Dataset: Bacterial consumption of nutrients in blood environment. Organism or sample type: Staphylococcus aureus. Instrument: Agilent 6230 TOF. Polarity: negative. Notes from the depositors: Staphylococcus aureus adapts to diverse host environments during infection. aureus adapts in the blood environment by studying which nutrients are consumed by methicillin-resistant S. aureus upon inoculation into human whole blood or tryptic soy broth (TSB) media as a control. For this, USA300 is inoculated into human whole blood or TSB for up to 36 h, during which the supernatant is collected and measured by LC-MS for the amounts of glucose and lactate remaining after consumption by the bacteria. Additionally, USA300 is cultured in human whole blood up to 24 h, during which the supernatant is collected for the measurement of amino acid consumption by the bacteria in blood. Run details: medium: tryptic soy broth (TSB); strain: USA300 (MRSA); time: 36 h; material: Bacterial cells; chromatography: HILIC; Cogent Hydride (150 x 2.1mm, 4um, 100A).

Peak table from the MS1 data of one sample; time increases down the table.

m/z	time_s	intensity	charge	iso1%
378.917	637	8.0e3	-	-
467.174	637	6.1e3	-	-
362.145	638	3.8e4	1	23
741.323	638	1.3e4	1	35
763.306	638	6.1e3	-	-
296.097	639	5.0e4	-	-
398.123	639	2.3e4	1	24
665.301	639	1.4e4	1	38
734.264	639	1.3e4	1	42
600.244	639	8.3e3	1	38
698.286	639	8.1e3	-	-
609.158	639	7.8e3	1	30
936.382	639	6.0e3	1	41
250.093	640	4.3e4	1	23
571.130	641	2.3e4	1	31
309.155	642	1.3e4	-	-
353.015	642	7.7e3	-	-
238.988	643	8.3e3	-	-
408.156	643	6.8e3	-	-
618.673	643	6.6e3	-	-
406.149	644	1.4e4	-	-
441.208	644	8.1e3	-	-
566.258	645	1.6e4	1	34
732.301	646	7.3e3	1	50
568.213	647	3.8e4	1	30
770.339	647	1.6e4	1	48
705.330	647	1.4e4	1	44
407.167	647	1.1e4	-	-
590.197	647	9.2e3	-	-
486.187	647	8.6e3	-	-
600.226	647	7.1e3	-	-
967.397	648	3.3e4	1	49
945.416	648	2.1e4	1	54
238.983	648	7.8e3	-	-
350.102	648	7.6e3	-	-
264.109	649	2.9e4	-	-
329.145	649	7.2e3	-	-
358.046	649	6.9e3	-	-
368.076	649	6.8e3	-	-
310.114	650	2.8e4	1	18
297.102	650	2.4e4	-	-
513.222	650	2.2e4	1	28
535.207	650	1.1e4	1	29
429.131	650	9.9e3	-	-
557.186	650	9.5e3	-	-
768.894	650	9.3e3	2	77
333.082	650	7.7e3	-	-
355.063	650	7.5e3	-	-
395.076	650	6.0e3	-	-
277.106	653	2.5e4	1	17
420.165	653	2.1e4	-	-
422.168	653	2.0e4	-	-
479.228	653	1.7e4	1	31
355.121	654	2.1e4	-	-
720.302	654	1.8e4	1	40
761.367	655	3.2e4	1	41
638.267	656	5.3e4	1	37
648.296	656	3.9e4	1	37
840.388	656	2.4e4	1	48
678.276	656	1.6e4	1	42
706.257	656	1.5e4	1	31
716.283	656	1.4e4	1	38
462.176	656	1.2e4	1	35
670.278	656	1.1e4	1	42
774.243	656	1.0e4	1	44
1183.609	656	1.0e4	1	71
696.230	656	9.7e3	-	-
426.197	656	9.1e3	-	-
784.272	656	8.6e3	-	-
1021.625	656	8.0e3	-	-
898.346	656	7.8e3	-	-
722.250	656	7.6e3	-	-
764.214	656	6.8e3	-	-
697.239	657	8.8e3	-	-
686.262	658	1.0e4	-	-
291.121	659	2.2e4	1	21
369.138	659	1.5e4	-	-
571.131	659	1.1e4	-	-
493.243	659	9.4e3	-	-
363.037	660	1.4e4	-	-
500.184	660	1.2e4	1	28
424.168	660	7.1e3	-	-
756.268	660	6.8e3	-	-
240.093	660	6.3e3	-	-
140.985	661	3.0e4	-	-
136.864	662	3.3e4	-	-
335.061	662	2.1e4	-	-
357.041	662	1.5e4	-	-
153.973	662	6.8e3	-	-
651.345	663	2.6e4	1	34
129.975	663	1.3e4	-	-
499.172	663	9.9e3	-	-
499.010	663	8.0e3	-	-
126.954	663	6.9e3	-	-
164.946	664	2.8e4	-	-
316.947	664	7.8e3	-	-
365.035	664	6.8e3	-	-
420.996	664	6.6e3	-	-
441.053	665	1.2e4	-	-
431.024	665	1.1e4	-	-
103.975	665	7.6e3	-	-
232.934	665	7.5e3	-	-
172.940	666	3.1e4	-	-
119.946	666	2.2e4	-	-
498.174	666	1.6e4	-	-
509.040	666	8.8e3	-	-
306.918	666	7.9e3	-	-
555.134	666	6.8e3	-	-
550.262	668	4.1e4	1	28
104.953	668	2.8e4	-	-
479.224	668	1.1e4	-	-
307.078	668	6.2e3	-	-
681.356	668	6.0e3	-	-
162.910	668	6.0e3	-	-
130.956	669	1.7e4	-	-
629.260	669	1.7e4	-	-
351.098	669	1.4e4	-	-
238.930	669	1.2e4	-	-
162.838	669	1.1e4	-	-
160.841	669	1.1e4	-	-
98.957	669	9.3e3	-	-
411.056	669	8.8e3	-	-
315.129	669	7.8e3	-	-
651.241	669	7.7e3	-	-
522.163	669	7.1e3	-	-
553.231	669	6.4e3	-	-
667.340	670	1.5e4	1	46
375.065	670	1.4e4	-	-
547.119	670	1.1e4	-	-
94.924	671	1.7e4	-	-
90.132	671	9.6e3	-	-
306.082	671	8.6e3	-	-
375.147	671	8.1e3	-	-
466.268	672	1.5e4	-	-
291.165	672	1.0e4	-	-
121.943	672	7.7e3	-	-
248.039	672	6.2e3	-	-
959.987	672	6.0e3	-	-
298.049	673	7.0e3	-	-
744.338	674	8.1e3	-	-
547.239	675	1.4e4	-	-
397.082	676	1.5e4	-	-
245.125	676	1.3e4	-	-
703.354	676	1.0e4	-	-
319.064	676	9.3e3	-	-
463.197	677	1.2e4	-	-
1044.480	677	6.7e3	-	-
290.109	678	2.6e4	-	-
228.116	678	1.7e4	-	-
352.091	679	2.2e4	-	-
430.109	679	7.9e3	-	-
403.147	679	6.4e3	-	-
293.101	680	4.1e4	-	-
316.114	680	3.2e4	-	-
495.227	680	2.8e4	-	-
257.124	680	2.4e4	-	-
382.179	680	2.2e4	-	-
371.124	680	1.9e4	-	-
501.248	680	1.5e4	-	-
554.217	680	1.4e4	-	-
260.123	680	1.1e4	-	-
354.091	680	8.6e3	-	-
375.151	681	3.6e4	-	-
695.300	681	2.2e4	-	-
335.154	681	1.6e4	-	-
317.141	681	1.2e4	-	-
212.019	681	1.1e4	-	-
373.207	682	2.9e4	-	-
590.333	682	1.2e4	-	-
925.517	682	1.1e4	-	-
651.294	682	8.2e3	-	-
252.030	682	6.6e3	-	-
222.048	683	3.0e4	1	11
399.100	683	1.6e4	-	-
414.144	683	1.5e4	-	-
290.036	683	1.1e4	-	-
771.406	683	1.0e4	-	-
515.266	683	7.8e3	-	-
736.384	683	7.1e3	1	74
975.438	683	6.0e3	-	-
705.373	684	1.7e4	1	45
338.096	684	1.7e4	-	-
462.214	684	8.4e3	-	-
1037.999	684	7.8e3	-	-
485.222	685	5.3e4	-	-
762.347	685	4.4e4	-	-
768.340	685	2.2e4	1	53
224.102	685	1.9e4	-	-
1021.606	685	8.6e3	-	-
694.357	685	6.8e3	-	-
553.369	686	4.7e4	-	-
640.401	686	4.7e4	-	-
642.323	686	3.7e4	1	48
690.342	686	3.3e4	1	34
834.416	686	2.9e4	1	51
494.271	686	2.8e4	-	-
495.248	686	2.2e4	-	-
578.328	686	2.2e4	-	-
480.243	686	2.0e4	-	-
371.264	686	1.8e4	-	-
